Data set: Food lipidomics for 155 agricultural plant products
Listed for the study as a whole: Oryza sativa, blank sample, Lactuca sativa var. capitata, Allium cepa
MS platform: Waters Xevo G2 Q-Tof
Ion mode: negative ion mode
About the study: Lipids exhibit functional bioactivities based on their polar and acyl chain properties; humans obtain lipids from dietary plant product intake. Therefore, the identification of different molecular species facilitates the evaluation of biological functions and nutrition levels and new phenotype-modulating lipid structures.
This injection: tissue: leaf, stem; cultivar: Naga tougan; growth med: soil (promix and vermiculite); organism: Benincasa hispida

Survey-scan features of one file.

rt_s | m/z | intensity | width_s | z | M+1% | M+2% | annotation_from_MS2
40 | 219.846 | 1.2e3 | 5 | - | - | - |
40 | 100.936 | 1.2e3 | 1 | - | - | - |
41 | 195.812 | 8.0e2 | 7 | - | - | - |
42 | 109.041 | 8.3e2 | 5 | - | - | - |
43 | 341.092 | 2.2e3 | 6 | - | - | - |
43 | 197.809 | 9.5e2 | 2 | - | - | - |
47 | 309.209 | 1.7e3 | 11 | - | - | - |
51 | 197.805 | 9.0e2 | 2 | - | - | - |
51 | 195.812 | 8.1e2 | 8 | - | - | - |
52 | 219.848 | 1.3e3 | 17 | - | - | - |
52 | 219.846 | 9.6e2 | 2 | - | - | - |
53 | 291.199 | 1.6e3 | 8 | - | - | - |
53 | 221.847 | 8.2e2 | 3 | - | - | - |
55 | 176.841 | 1.0e3 | 2 | - | - | - |
59 | 180.840 | 8.3e2 | 8 | - | - | - |
59 | 197.809 | 8.2e2 | 4 | - | - | - |
60 | 221.844 | 1.1e3 | 8 | - | - | - |
64 | 180.842 | 9.2e2 | 3 | - | - | - |
64 | 221.844 | 8.6e2 | 2 | - | - | - |
68 | 341.088 | 1.0e3 | 4 | - | - | - |
69 | 197.811 | 8.6e2 | 3 | - | - | - |
69 | 180.842 | 8.6e2 | 2 | - | - | - |
71 | 176.843 | 1.1e3 | 12 | - | - | - |
72 | 219.847 | 1.3e3 | 15 | - | - | - |
72 | 293.213 | 3.3e3 | 7 | - | - | - |
73 | 195.812 | 1.1e3 | 5 | - | - | - |
74 | 291.196 | 1.6e3 | 6 | - | - | - |
76 | 676.372 | 8.1e2 | 2 | - | - | - |
76 | 721.368 | 4.9e3 | 6 | 1 | 48 | - |
77 | 675.362 | 2.0e3 | 6 | 1 | 41 | - |
77 | 711.339 | 1.1e3 | 4 | - | - | - |
77 | 738.357 | 1.6e3 | 5 | - | - | - |
78 | 291.200 | 1.1e3 | 1 | - | - | - |
79 | 197.808 | 8.4e2 | 9 | - | - | - |
80 | 562.314 | 7.8e2 | 4 | - | - | - |
82 | 562.325 | 8.0e2 | 2 | - | - | - |
83 | 255.820 | 8.3e2 | 3 | - | - | - |
87 | 176.844 | 1.0e3 | 18 | - | - | - |
87 | 221.843 | 9.7e2 | 7 | - | - | - |
88 | 219.846 | 1.1e3 | 29 | - | - | - |
88 | 197.809 | 8.9e2 | 9 | - | - | - |
89 | 221.846 | 8.8e2 | 11 | - | - | - |
90 | 481.258 | 2.2e3 | 6 | 1 | 23 | - |
90 | 676.149 | 1.2e3 | 6 | - | - | - |
91 | 549.286 | 7.8e3 | 6 | 1 | 28 | 39 |
92 | 559.315 | 4.1e4 | 5 | 1 | 33 | 7 |
92 | 513.309 | 8.1e3 | 5 | 1 | 33 | 7 |
92 | 576.304 | 6.4e3 | 6 | 1 | 28 | 6 |
92 | 638.174 | 2.4e3 | 7 | - | - | - |
92 | 277.217 | 2.3e3 | 6 | - | - | - |
92 | 158.976 | 1.3e3 | 7 | - | - | - |
93 | 640.175 | 1.6e3 | 6 | 1 | 39 | - |
93 | 674.148 | 1.0e3 | 6 | - | - | - |
96 | 109.041 | 8.3e2 | 11 | - | - | - |
97 | 564.329 | 1.0e3 | 4 | - | - | - |
98 | 483.276 | 1.0e3 | 4 | - | - | - |
101 | 221.843 | 1.1e3 | 13 | - | - | - |
102 | 197.809 | 1.2e3 | 8 | - | - | - |
102 | 109.043 | 7.8e2 | 7 | - | - | - |
104 | 180.839 | 8.4e2 | 2 | - | - | - |
105 | 180.841 | 8.2e2 | 19 | - | - | - |
109 | 158.976 | 8.0e2 | 6 | - | - | - |
110 | 485.285 | 1.1e4 | 4 | 1 | 32 | 4 |
112 | 176.845 | 1.2e3 | 13 | - | - | - |
116 | 109.039 | 8.3e2 | 2 | - | - | - |
117 | 197.808 | 1.7e3 | 2 | - | - | - |
117 | 257.819 | 1.0e3 | 4 | - | - | - |
117 | 452.279 | 2.1e3 | 4 | 1 | 25 | - |
119 | 195.812 | 8.7e2 | 12 | - | - | - |
125 | 257.818 | 1.0e3 | 2 | - | - | - |
125 | 197.810 | 1.1e3 | 12 | - | - | - |
127 | 655.212 | 8.4e2 | 2 | 1 | 63 | - |
127 | 221.843 | 8.9e2 | 14 | - | - | - |
130 | 821.507 | 1.7e3 | 3 | - | - | - |
130 | 837.504 | 1.3e3 | 4 | 1 | 71 | - |
131 | 493.299 | 1.7e3 | 4 | - | - | - |
131 | 610.376 | 1.1e4 | 5 | 1 | 34 | 9 |
132 | 550.353 | 8.7e2 | 5 | - | - | - |
132 | 627.365 | 8.8e2 | 3 | - | - | - |
136 | 195.812 | 9.5e2 | 3 | - | - | - |
139 | 221.843 | 8.8e2 | 5 | - | - | - |
141 | 753.446 | 1.9e3 | 3 | 1 | 38 | 17 |
141 | 770.436 | 7.8e2 | 3 | - | - | - |
143 | 219.847 | 1.7e3 | 6 | - | - | - |
144 | 277.219 | 4.0e4 | 3 | 1 | 18 | 2 |
144 | 438.061 | 2.2e3 | 5 | - | - | - |
144 | 176.844 | 1.3e3 | 7 | - | - | - |
144 | 396.121 | 1.1e3 | 5 | - | - | - |
144 | 765.444 | 1.0e3 | 4 | 1 | 41 | 20 |
145 | 377.145 | 2.7e3 | 4 | - | - | - |
145 | 440.058 | 1.9e3 | 4 | - | - | - |
145 | 438.057 | 1.7e3 | 4 | - | - | - |
145 | 378.153 | 1.4e3 | 5 | 1 | 41 | - |
145 | 442.059 | 1.1e3 | 2 | - | - | - |
145 | 378.151 | 1.4e3 | 4 | - | - | - |
145 | 180.841 | 8.2e2 | 10 | - | - | - |
146 | 782.455 | 7.9e2 | 3 | - | - | - |
146 | 255.825 | 1.0e3 | 8 | - | - | - |
146 | 406.145 | 7.9e2 | 5 | - | - | - |
147 | 635.388 | 1.0e3 | 5 | - | - | - |
147 | 645.420 | 5.4e3 | 4 | 1 | 50 | - |
149 | 195.810 | 8.7e2 | 3 | - | - | - |
154 | 176.844 | 1.1e3 | 9 | - | - | - |
154 | 635.396 | 1.3e3 | 4 | - | - | - |
155 | 109.041 | 7.9e2 | 7 | - | - | - |
156 | 221.844 | 9.2e2 | 5 | - | - | - |
157 | 195.812 | 1.3e3 | 5 | - | - | - |
157 | 851.523 | 8.8e2 | 4 | - | - | - |
159 | 221.842 | 9.2e2 | 3 | - | - | - |
159 | 197.810 | 1.2e3 | 8 | - | - | - |
160 | 645.411 | 9.7e2 | 1 | - | - | - |
162 | 279.235 | 3.2e3 | 3 | 1 | 18 | - |
163 | 1003.545 | 2.3e3 | 4 | 1 | 74 | 43 |
163 | 968.571 | 2.4e3 | 4 | - | - | - |
163 | 645.418 | 1.1e3 | 3 | 1 | 57 | - |
164 | 1030.566 | 1.2e3 | 4 | 1 | 84 | 21 |
164 | 988.549 | 8.4e2 | 4 | - | - | - |
164 | 997.579 | 2.8e3 | 5 | - | - | - |
164 | 967.568 | 3.9e3 | 4 | - | - | - |
164 | 1013.574 | 2.7e3 | 4 | 1 | 89 | 50 |
164 | 987.547 | 1.1e3 | 3 | - | - | - |
165 | 998.585 | 1.6e3 | 4 | 1 | 33 | - |
168 | 760.487 | 1.2e3 | 3 | - | - | - |
168 | 760.475 | 1.1e3 | 2 | 1 | 38 | - |
168 | 847.500 | 9.3e2 | 2 | 1 | 68 | - |
168 | 757.471 | 9.9e2 | 3 | - | - | - |
169 | 918.587 | 9.6e2 | 2 | 1 | 64 | - |
170 | 831.496 | 1.1e3 | 4 | - | - | - |
171 | 195.812 | 8.3e2 | 11 | - | - | - |
173 | 109.042 | 8.8e2 | 22 | - | - | - |
173 | 944.594 | 1.6e3 | 4 | 1 | 67 | - |
174 | 856.539 | 7.4e3 | 4 | 1 | 63 | 16 |
174 | 255.232 | 1.5e3 | 4 | 1 | 27 | - |
177 | 806.512 | 2.1e3 | 6 | 1 | 39 | - |
177 | 965.497 | 1.5e3 | 4 | 1 | 82 | 22 |
177 | 903.484 | 8.6e2 | 6 | - | - | - |
178 | 841.494 | 3.6e3 | 4 | 1 | 44 | 38 |
178 | 868.509 | 3.4e3 | 4 | 1 | 69 | 20 |
178 | 835.526 | 8.4e3 | 4 | 1 | 49 | 16 |
178 | 851.520 | 7.6e3 | 4 | 1 | 74 | 25 |
178 | 805.514 | 5.0e3 | 4 | 1 | 45 | 16 |
178 | 787.502 | 2.1e3 | 4 | 1 | 51 | - |
179 | 836.526 | 3.8e3 | 4 | 1 | 35 | - |
179 | 789.517 | 2.4e3 | 3 | 1 | 40 | 13 |
179 | 825.495 | 2.3e3 | 4 | 1 | 51 | 45 |
180 | 617.409 | 1.6e3 | 3 | 1 | 40 | - |
180 | 281.252 | 1.2e3 | 4 | - | - | - |
181 | 158.976 | 1.4e3 | 13 | - | - | - |
181 | 176.846 | 8.4e2 | 10 | - | - | - |
182 | 833.512 | 7.9e2 | 2 | - | - | - |
183 | 197.809 | 1.2e3 | 17 | - | - | - |
183 | 947.607 | 8.9e2 | 4 | - | - | - |
184 | 870.554 | 1.8e3 | 3 | 1 | 60 | 30 |
184 | 946.604 | 1.8e3 | 5 | - | - | - |
184 | 945.581 | 8.8e2 | 3 | - | - | - |
185 | 858.553 | 1.0e4 | 4 | 1 | 48 | 15 |
186 | 842.560 | 1.3e3 | 6 | 1 | 69 | - |
186 | 843.556 | 8.7e2 | 4 | - | - | - |
188 | 109.040 | 7.8e2 | 5 | - | - | - |
189 | 619.424 | 1.1e4 | 4 | 1 | 38 | 11 |
189 | 734.480 | 1.6e3 | 3 | 1 | 41 | - |
189 | 609.395 | 3.0e3 | 3 | 1 | 36 | 30 |
190 | 100.934 | 1.8e3 | 55 | - | - | - |
190 | 836.532 | 9.5e2 | 4 | - | - | - |
192 | 195.811 | 1.1e3 | 3 | - | - | - |
192 | 922.604 | 1.1e3 | 7 | 1 | 55 | - |
193 | 837.486 | 9.2e4 | 4 | 1 | 52 | 20 |
193 | 935.450 | 1.1e3 | 4 | 1 | 82 | - |
193 | 937.421 | 9.6e2 | 4 | - | - | - |
194 | 834.554 | 1.4e4 | 5 | 1 | 45 | - |
194 | 787.470 | 2.3e3 | 5 | - | - | - |
194 | 818.559 | 2.0e3 | 7 | 1 | 36 | 9 |
194 | 607.423 | 1.8e3 | 4 | 1 | 39 | - |
195 | 853.492 | 7.4e3 | 5 | 1 | 49 | 16 |
196 | 619.424 | 1.1e4 | 4 | 1 | 54 | 12 |
196 | 763.459 | 3.3e3 | 4 | 1 | 34 | - |
196 | 953.554 | 3.1e3 | 3 | 1 | 57 | - |
197 | 609.397 | 2.1e3 | 3 | 1 | 50 | - |
197 | 954.551 | 1.6e3 | 5 | - | - | - |
199 | 813.488 | 3.7e3 | 4 | - | - | - |
199 | 158.977 | 1.4e3 | 7 | - | - | - |
199 | 829.518 | 1.2e3 | 1 | - | - | - |
199 | 633.444 | 1.4e3 | 2 | 1 | 36 | - |
199 | 665.420 | 8.1e2 | 3 | 1 | 39 | - |
200 | 736.495 | 5.7e3 | 4 | 1 | 43 | 14 |
200 | 765.474 | 4.5e3 | 3 | 1 | 55 | 12 |
200 | 759.483 | 2.0e3 | 3 | 1 | 41 | - |
200 | 633.438 | 1.1e3 | 2 | 1 | 44 | 26 |
201 | 283.265 | 1.2e3 | 4 | - | - | - |
201 | 829.489 | 1.2e3 | 3 | - | - | - |
201 | 1143.635 | 9.3e2 | 4 | 1 | 66 | - |
201 | 621.439 | 3.3e4 | 5 | 1 | 40 | 11 |
201 | 611.410 | 6.2e3 | 4 | 1 | 43 | 37 |
201 | 638.433 | 1.6e3 | 4 | - | - | - |
201 | 824.547 | 8.3e2 | 5 | - | - | - |
202 | 638.425 | 1.0e3 | 6 | - | - | - |
203 | 848.568 | 3.0e3 | 4 | 1 | 53 | 12 |
203 | 801.484 | 2.2e3 | 5 | 1 | 59 | - |
204 | 839.501 | 3.2e4 | 4 | 1 | 53 | 19 |
204 | 967.566 | 4.4e3 | 5 | 1 | 55 | 21 |
205 | 855.507 | 1.3e4 | 6 | 1 | 52 | 18 | PI 36:5, C45H77O13P [M-H]-
205 | 817.494 | 1.0e3 | 5 | - | - | - |
207 | 813.485 | 2.2e3 | 3 | - | - | - |
208 | 955.561 | 2.6e3 | 5 | - | - | - |
208 | 178.843 | 1.9e3 | 5 | - | - | - |
208 | 829.487 | 1.2e3 | 3 | - | - | - |
208 | 867.528 | 8.2e2 | 2 | - | - | - |
209 | 738.512 | 6.5e3 | 2 | 1 | 45 | - | C41H74NO8P [M-H]-
209 | 865.516 | 2.2e3 | 3 | - | - | - |
209 | 800.544 | 1.8e3 | 5 | - | - | - |
209 | 176.845 | 1.1e3 | 10 | - | - | - |
209 | 705.457 | 4.5e3 | 5 | 1 | 49 | 14 |
209 | 800.554 | 1.8e3 | 3 | 1 | 50 | 9 |
209 | 767.485 | 1.4e3 | 4 | - | - | - |
210 | 791.505 | 2.3e3 | 10 | 1 | 80 | - |
210 | 971.552 | 1.6e3 | 6 | - | - | - |
211 | 815.502 | 2.0e5 | 6 | 1 | 51 | 20 |
211 | 998.578 | 5.9e3 | 6 | 1 | 47 | - |
211 | 791.498 | 3.2e3 | 8 | 1 | 57 | - |
211 | 820.518 | 8.1e2 | 6 | - | - | - |
213 | 981.584 | 2.9e5 | 7 | 1 | 57 | 22 |
213 | 831.507 | 3.2e4 | 8 | 1 | 43 | 18 | PI 34:3, C43H77O13P [M-H]-
213 | 935.579 | 1.5e4 | 10 | 1 | 60 | 15 |
213 | 995.599 | 7.9e3 | 11 | 1 | 74 | 23 |
213 | 1095.565 | 2.3e3 | 7 | - | - | - |
215 | 741.475 | 5.8e4 | 8 | 1 | 45 | - |
215 | 839.434 | 1.3e3 | 7 | - | - | - |
215 | 1585.000 | 1.2e3 | 9 | - | - | - |
217 | 822.532 | 3.2e4 | 6 | 1 | 56 | 14 | PC 36:6, C44H76NO8P [M+HCOO]-
217 | 957.583 | 1.3e4 | 6 | - | - | - |
219 | 743.490 | 6.9e4 | 13 | 1 | 44 | - | PG 34:3, C40H73O10P [M-H]-
219 | 1487.983 | 7.4e3 | 10 | - | - | - |
219 | 693.472 | 1.3e3 | 8 | - | - | - |
221 | 817.519 | 2.5e4 | 6 | - | - | - |
221 | 707.467 | 1.3e4 | 6 | 1 | 48 | - | C40H68O8P-
221 | 843.419 | 2.5e3 | 13 | - | - | - |
221 | 794.522 | 2.2e3 | 8 | - | - | - |
221 | 829.521 | 1.9e3 | 6 | 1 | 57 | - |
221 | 756.488 | 1.3e3 | 11 | - | - | - |
221 | 765.519 | 1.3e3 | 8 | - | - | - |
221 | 845.523 | 1.2e3 | 9 | - | - | - |
223 | 984.601 | 1.5e4 | 9 | - | - | - |
223 | 937.591 | 1.9e3 | 11 | - | - | - |
226 | 933.509 | 4.5e3 | 11 | - | - | - |
226 | 1519.016 | 1.8e3 | 7 | - | - | - |
226 | 748.515 | 1.5e3 | 11 | - | - | - |
226 | 158.976 | 1.4e3 | 19 | - | - | - |
228 | 819.528 | 1.2e6 | 7 | 1 | 49 | 15 |
228 | 758.545 | 6.5e4 | 5 | 1 | 47 | - | C41H76NO11-
228 | 712.539 | 2.1e4 | 5 | - | - | - | C40H75NO9 [M-H]-
228 | 824.548 | 1.8e4 | 10 | 1 | 47 | - | PC 36:5, C44H78NO8P [M+HCOO]-
228 | 773.524 | 1.4e4 | 11 | 1 | 44 | 29 |
228 | 836.522 | 1.2e4 | 7 | 1 | 44 | - |
228 | 835.549 | 3.9e3 | 8 | - | - | - |
228 | 1599.070 | 3.2e3 | 6 | - | - | - |
228 | 857.554 | 1.7e3 | 11 | - | - | - |
228 | 158.973 | 9.7e2 | 21 | - | - | - |
230 | 736.494 | 1.9e4 | 6 | - | - | - | PE 36:5, C41H72NO8P [M-H]-
230 | 843.533 | 1.4e4 | 8 | 1 | 52 | 21 |
230 | 683.469 | 1.3e4 | 11 | 1 | 34 | - |
230 | 859.541 | 4.8e3 | 10 | 1 | 43 | - |
230 | 1520.036 | 4.2e3 | 6 | 1 | 82 | - |
230 | 769.520 | 9.8e2 | 11 | 1 | 55 | - |
232 | 719.489 | 1.0e5 | 6 | 1 | 43 | - |
232 | 959.599 | 8.5e4 | 6 | 1 | 59 | 19 |
232 | 913.592 | 5.1e3 | 6 | - | - | - |
232 | 709.483 | 4.2e3 | 6 | 1 | 50 | - |
232 | 1496.027 | 2.5e3 | 10 | - | - | - |
234 | 795.531 | 3.4e4 | 10 | 1 | 44 | - |
234 | 1467.004 | 6.2e3 | 8 | - | - | - |
234 | 812.523 | 1.4e3 | 6 | - | - | - |
236 | 745.506 | 6.2e4 | 8 | 1 | 46 | 11 | PG 34:2, C40H75O10P [M-H]-
236 | 1493.022 | 5.2e3 | 14 | 1 | 94 | - |
236 | 1470.022 | 4.4e3 | 8 | 1 | 80 | - |
236 | 845.436 | 9.8e2 | 6 | - | - | - |
238 | 721.506 | 6.2e4 | 6 | - | - | - |
238 | 800.547 | 5.4e4 | 8 | 1 | 47 | - | PC 34:3, C42H78NO8P [M+HCOO]-
238 | 771.523 | 1.0e3 | 14 | - | - | - |
240 | 712.495 | 6.6e4 | 10 | 1 | 46 | - | PE 34:3, C39H72NO8P [M-H]-
240 | 821.545 | 6.1e4 | 6 | 1 | 51 | 16 |
240 | 1498.048 | 4.1e3 | 8 | - | - | - |
240 | 1490.047 | 3.9e3 | 12 | 1 | 45 | - |
240 | 1524.062 | 2.2e3 | 6 | 1 | 80 | - |
240 | 1500.058 | 2.0e3 | 6 | - | - | - |
240 | 835.567 | 1.4e3 | 14 | - | - | - |
240 | 1495.048 | 9.3e2 | 6 | - | - | - |
240 | 829.576 | 7.9e2 | 12 | - | - | - |
242 | 747.521 | 2.9e4 | 6 | 1 | 47 | 12 | PG 34:1, C40H77O10P [M-H]-
242 | 826.565 | 2.5e4 | 12 | 1 | 52 | - |
242 | 738.511 | 1.9e4 | 8 | 1 | 44 | 13 | PE 36:4, C41H74NO8P [M-H]-
242 | 685.484 | 1.1e4 | 10 | 1 | 48 | 12 |
244 | 861.552 | 6.2e3 | 8 | - | - | - |
244 | 962.620 | 4.4e3 | 6 | 1 | 30 | - |
244 | 863.560 | 8.3e2 | 8 | - | - | - |
244 | 766.531 | 8.2e2 | 14 | 1 | 59 | 30 |
246 | 847.559 | 6.3e3 | 5 | - | - | - |
246 | 659.471 | 2.0e3 | 7 | - | - | - |
248 | 735.522 | 2.8e3 | 4 | 1 | 44 | - |
248 | 773.535 | 2.4e3 | 14 | 1 | 34 | - |
248 | 764.522 | 1.5e3 | 4 | - | - | - |
249 | 814.541 | 4.7e3 | 7 | - | - | - |
249 | 787.516 | 2.9e3 | 6 | 1 | 39 | 43 |
249 | 836.559 | 1.5e3 | 5 | - | - | - |
249 | 816.552 | 1.3e3 | 9 | - | - | - |
249 | 835.559 | 1.3e3 | 4 | - | - | - |
249 | 1557.115 | 9.4e2 | 3 | 1 | 88 | - |
250 | 802.563 | 5.4e4 | 7 | 1 | 50 | 14 |
250 | 797.544 | 3.7e4 | 4 | 1 | 47 | 14 |
250 | 711.499 | 1.7e3 | 13 | - | - | - |
250 | 1561.121 | 1.6e3 | 4 | 1 | 38 | - |
250 | 742.542 | 1.2e3 | 13 | 1 | 58 | - |
251 | 1473.067 | 1.9e3 | 5 | - | - | - |
251 | 1468.061 | 1.7e3 | 11 | 1 | 56 | 28 |
251 | 1502.083 | 1.4e3 | 5 | - | - | - |
251 | 1505.081 | 1.3e3 | 8 | - | - | - |
253 | 714.510 | 6.6e4 | 7 | 1 | 47 | 11 | PE 34:2, C39H74NO8P [M-H]-
253 | 747.521 | 5.6e4 | 7 | 1 | 43 | 12 | PG 34:1, C40H77O10P [M-H]-
253 | 1496.048 | 4.7e3 | 7 | - | - | - |
253 | 988.635 | 4.6e3 | 10 | 1 | 37 | - |
253 | 1526.081 | 2.9e3 | 5 | 1 | 92 | - |
253 | 1498.066 | 1.5e3 | 11 | 1 | 84 | - |
253 | 1465.046 | 1.2e3 | 11 | 1 | 31 | - |
255 | 823.562 | 2.2e4 | 7 | 1 | 51 | 12 |
255 | 1493.073 | 1.5e3 | 7 | - | - | - |
255 | 687.493 | 1.0e3 | 11 | - | - | - |
257 | 840.552 | 3.5e3 | 10 | 1 | 55 | 10 |
257 | 178.842 | 1.7e3 | 26 | - | - | - |
258 | 749.536 | 4.1e4 | 5 | 1 | 48 | 12 | PG 34:0, C40H79O10P [M-H]-
258 | 1500.068 | 4.1e3 | 11 | 1 | 74 | - |
258 | 849.461 | 2.0e3 | 4 | - | - | - |
258 | 850.463 | 1.7e3 | 12 | 1 | 16 | - |
258 | 1508.100 | 1.1e3 | 7 | - | - | - |
259 | 560.484 | 1.7e3 | 8 | 1 | 33 | - |
259 | 967.506 | 8.8e2 | 4 | 1 | 67 | - |
261 | 849.570 | 1.6e3 | 9 | - | - | - |
263 | 828.578 | 1.9e4 | 9 | 1 | 52 | 15 |
263 | 740.525 | 9.9e3 | 6 | 1 | 46 | 17 | C41H76NO8P [M-H]-
263 | 775.557 | 8.6e2 | 7 | 1 | 53 | - |
264 | 799.558 | 8.2e3 | 5 | 1 | 60 | - |
264 | 816.558 | 3.2e3 | 8 | - | - | - |
264 | 713.515 | 2.4e3 | 6 | - | - | - |
264 | 766.542 | 1.7e3 | 8 | - | - | - |
264 | 778.560 | 1.6e3 | 6 | 1 | 47 | - |
264 | 854.591 | 1.3e3 | 9 | 1 | 36 | - |
264 | 768.557 | 1.1e3 | 9 | - | - | - |
264 | 818.557 | 8.4e2 | 6 | - | - | - |
264 | 819.557 | 8.3e2 | 10 | - | - | - |
266 | 804.577 | 7.0e3 | 13 | 1 | 42 | 12 |
266 | 411.384 | 1.3e3 | 5 | - | - | - |
267 | 716.523 | 2.6e3 | 7 | - | - | - |
267 | 989.642 | 1.9e3 | 6 | 1 | 61 | - |
267 | 176.842 | 1.2e3 | 18 | - | - | - |
268 | 969.513 | 5.2e3 | 5 | 1 | 51 | - |
268 | 931.489 | 2.1e3 | 4 | - | - | - |
268 | 991.534 | 2.0e3 | 9 | - | - | - |
268 | 983.519 | 1.1e3 | 3 | - | - | - |
269 | 951.515 | 4.7e5 | 5 | 1 | 75 | 43 |
269 | 1002.543 | 1.0e3 | 6 | - | - | - |
269 | 1052.452 | 1.0e3 | 7 | - | - | - |
269 | 933.494 | 8.7e2 | 9 | 1 | 47 | - |
269 | 1096.397 | 8.2e2 | 8 | - | - | - |
270 | 965.532 | 1.2e4 | 5 | 1 | 73 | 43 |
270 | 942.491 | 1.6e3 | 9 | 1 | 87 | - |
270 | 197.808 | 1.2e3 | 9 | - | - | - |
270 | 1003.472 | 1.1e3 | 5 | - | - | - |
270 | 195.808 | 9.8e2 | 9 | - | - | - |
270 | 1041.408 | 7.8e2 | 5 | - | - | - |
271 | 968.512 | 6.6e3 | 9 | 1 | 72 | 41 |
271 | 1065.493 | 5.7e3 | 10 | 1 | 101 | 64 |
272 | 989.541 | 1.7e3 | 10 | - | - | - |
272 | 992.535 | 9.8e2 | 8 | - | - | - |
272 | 1019.526 | 8.1e2 | 7 | - | - | - |
274 | 842.570 | 2.4e3 | 5 | - | - | - |
274 | 1013.538 | 9.3e2 | 11 | - | - | - |
274 | 939.546 | 8.2e2 | 4 | 1 | 61 | - |
275 | 825.575 | 5.9e3 | 5 | 1 | 59 | 19 |
275 | 775.553 | 2.7e3 | 5 | 1 | 43 | - |
275 | 180.841 | 1.0e3 | 16 | - | - | - |
275 | 843.553 | 9.2e2 | 11 | - | - | - |
277 | 1011.541 | 1.3e3 | 6 | 1 | 64 | - |
277 | 742.541 | 1.1e4 | 5 | 1 | 50 | 12 |
277 | 1015.658 | 1.2e3 | 6 | 1 | 81 | - |
277 | 1528.140 | 8.7e2 | 4 | - | - | - |
278 | 830.593 | 1.9e4 | 9 | 1 | 50 | - | PC 36:2, C44H84NO8P [M+HCOO]-
278 | 851.589 | 1.1e3 | 6 | - | - | - |
278 | 814.552 | 8.3e2 | 3 | - | - | - |
279 | 770.568 | 1.1e3 | 6 | - | - | - |
279 | 805.577 | 9.5e2 | 5 | - | - | - |
279 | 1528.110 | 7.9e2 | 6 | - | - | - |
280 | 820.566 | 1.0e3 | 10 | 1 | 73 | - |
280 | 769.555 | 8.6e2 | 4 | - | - | - |
280 | 827.565 | 8.4e2 | 5 | - | - | - |
281 | 847.585 | 1.0e3 | 10 | 1 | 65 | - |
281 | 598.518 | 1.0e3 | 4 | - | - | - |
281 | 934.514 | 8.4e2 | 5 | - | - | - |
282 | 581.528 | 3.1e3 | 4 | 1 | 49 | 12 |
282 | 801.575 | 1.7e3 | 4 | - | - | - |
282 | 933.499 | 1.2e3 | 4 | - | - | - |
283 | 777.567 | 1.2e3 | 5 | 1 | 53 | - |
284 | 774.601 | 3.4e3 | 5 | 1 | 38 | 17 |
